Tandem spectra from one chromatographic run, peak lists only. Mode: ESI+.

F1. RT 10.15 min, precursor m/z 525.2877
525.285 999
523.270 213
507.218 49
506.301 55
505.500 54
489.473 57
482.375 53
481.395 75
479.276 62
442.983 49
441.804 58
422.017 50
419.225 49
415.387 56
413.376 55
409.329 51
393.968 65
347.340 53
339.190 71
333.300 56
288.954 51
283.268 54
274.261 48
267.216 62
243.206 52
243.119 63
234.192 50
221.141 53
207.208 53
175.156 62
172.105 54
139.124 51
135.074 66
124.120 53
99.082 60
81.081 66

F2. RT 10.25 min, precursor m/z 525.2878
525.286 999
523.435 122
523.271 114
507.384 70
496.677 75
457.352 75
419.473 86
416.251 83
395.145 75
389.244 74
387.266 73
369.171 77
357.238 83
345.207 78
333.322 71
328.131 70
307.213 79
296.305 71
282.285 94
281.198 73
256.149 85
254.104 73
236.761 89
213.127 70
191.896 69
190.897 75
186.119 77
181.152 78
172.095 73
165.133 78
163.002 93
161.021 69
158.962 75
158.098 69
149.099 90
90.978 70

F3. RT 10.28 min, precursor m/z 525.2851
525.287 999
523.500 49
523.423 69
523.267 58
506.172 55
497.134 54
491.750 68
482.122 54
480.317 55
479.416 53
478.824 48
459.284 58
457.386 51
457.318 60
455.356 49
447.459 54
359.172 55
336.152 62
326.164 52
320.339 59
317.198 49
311.124 49
293.190 50
263.228 66
260.176 50
248.859 56
207.217 53
190.902 60
184.882 63
177.021 53
172.093 70
140.019 56
125.098 67
111.119 66
97.031 69
95.090 106

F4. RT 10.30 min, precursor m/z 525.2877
525.288 999
523.380 80
523.275 219
522.617 74
509.432 76
508.437 83
505.474 74
483.223 76
481.396 105
477.233 70
469.828 78
457.344 72
452.189 67
442.373 75
436.938 70
422.181 68
409.212 102
401.277 74
341.299 78
329.209 75
301.129 101
289.184 83
283.168 67
281.291 87
233.002 86
191.110 74
189.188 83
185.058 66
181.083 86
153.127 86
142.972 84
136.077 63
128.115 86
108.089 84
95.082 71
81.068 126

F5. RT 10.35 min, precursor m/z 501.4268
501.429 999
499.410 220
499.359 199
498.238 182
459.305 159
458.373 156
457.394 154
455.349 146
445.405 126
433.401 139
431.379 124
415.270 121
373.338 166
347.167 119
343.211 126
325.128 192
299.211 124
287.300 161
287.122 119
283.238 131
277.222 166
272.811 131
259.097 131
231.097 149
227.128 182
212.098 124
205.076 159
186.115 151
184.906 139
172.099 280
167.106 149
151.072 182
149.131 169
134.060 136
133.095 119
88.078 182

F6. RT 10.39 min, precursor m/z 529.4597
529.460 999
527.587 95
527.437 318
527.245 112
526.510 88
526.294 142
506.435 92
487.229 100
485.427 356
481.374 126
450.462 114
386.222 81
352.140 93
347.211 149
346.204 83
303.306 99
297.199 102
291.185 90
282.135 118
268.117 95
254.098 181
239.091 90
227.135 95
205.205 92
187.143 90
172.094 83
163.002 86
157.070 133
153.107 105
131.037 131
108.089 99
106.998 81
106.007 83
105.000 427
101.962 100
90.980 112

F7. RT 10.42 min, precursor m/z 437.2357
437.235 999
435.213 150
419.367 83
394.394 118
392.998 76
391.203 91
381.172 77
371.988 91
370.134 83
311.236 77
275.276 82
268.299 74
259.254 101
258.982 104
250.177 79
247.243 112
244.205 77
231.115 94
214.252 83
212.090 76
205.988 101
198.991 80
195.082 85
187.042 91
186.114 143
184.887 77
172.094 76
165.166 106
144.084 79
123.116 80
118.998 73
102.042 85
91.057 73
87.041 88
86.061 141
79.050 80

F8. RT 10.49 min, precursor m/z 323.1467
323.145 568
309.039 87
308.032 999
306.225 74
290.021 581
278.022 920
261.020 107
260.051 102
260.013 501
257.997 166
251.127 218
248.012 249
247.000 75
245.996 340
243.982 79
232.965 86
230.989 136
230.003 93
228.993 85
227.984 152
222.740 72
219.245 79
216.023 74
215.987 144
215.033 117
213.017 95
199.985 95
197.973 112
186.009 192
173.956 80
173.102 119
167.009 87
153.978 74
149.059 94
125.096 89
109.008 79

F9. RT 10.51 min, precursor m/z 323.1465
323.150 307
321.200 101
309.031 112
308.033 968
307.806 76
290.021 434
280.738 79
279.095 109
278.023 999
264.994 84
261.006 120
260.055 77
260.011 524
251.128 206
248.010 213
245.997 387
233.901 117
233.046 118
230.003 188
227.987 76
215.980 123
215.033 241
201.016 128
197.977 95
187.010 89
183.005 121
172.097 134
167.009 165
156.088 76
153.983 108
138.034 77
134.099 102
127.009 82
87.042 76
81.074 76
67.923 84

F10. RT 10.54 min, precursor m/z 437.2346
437.235 999
435.213 128
434.386 66
434.298 64
426.706 73
421.283 79
393.210 64
355.183 74
335.161 82
318.180 63
311.117 71
299.128 66
285.155 70
267.070 64
247.794 98
219.872 69
214.957 68
213.133 69
213.020 69
187.029 80
186.110 135
184.893 64
177.012 71
172.105 65
166.128 77
162.996 127
143.072 75
130.085 68
127.074 73
123.112 75
119.081 80
114.097 102
110.069 66
100.074 89
99.044 75
95.084 76

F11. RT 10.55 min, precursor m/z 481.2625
481.259 999
479.306 63
437.200 79
417.237 74
417.209 65
413.308 77
391.282 65
380.067 68
379.091 74
375.358 62
366.168 71
357.231 62
349.244 66
322.970 65
315.205 99
313.130 74
296.282 73
271.166 62
264.077 66
261.888 78
255.230 71
255.081 89
252.121 62
245.109 92
240.085 84
209.116 77
186.988 61
185.894 66
175.146 80
172.098 156
163.005 73
149.131 88
120.986 94
120.081 68
107.085 69
87.042 148

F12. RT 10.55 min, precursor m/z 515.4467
513.420 999
512.605 321
512.245 303
508.056 285
472.447 291
471.428 321
456.358 363
455.420 297
449.458 442
446.454 363
431.140 309
421.214 303
410.178 315
391.215 309
379.784 297
349.099 315
343.267 297
316.211 357
300.850 381
299.163 321
288.164 297
285.202 400
274.801 279
259.247 309
256.050 369
225.024 436
175.001 303
169.049 321
162.996 394
148.974 303
145.101 327
137.124 369
133.100 442
130.087 406
120.993 436
95.092 478

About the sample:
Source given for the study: environmental samples
MS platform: maXis
Preparation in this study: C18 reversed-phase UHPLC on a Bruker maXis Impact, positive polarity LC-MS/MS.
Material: bacterial isolate
Setting: cave
Data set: Cave Bacteria Metabolic Profiling
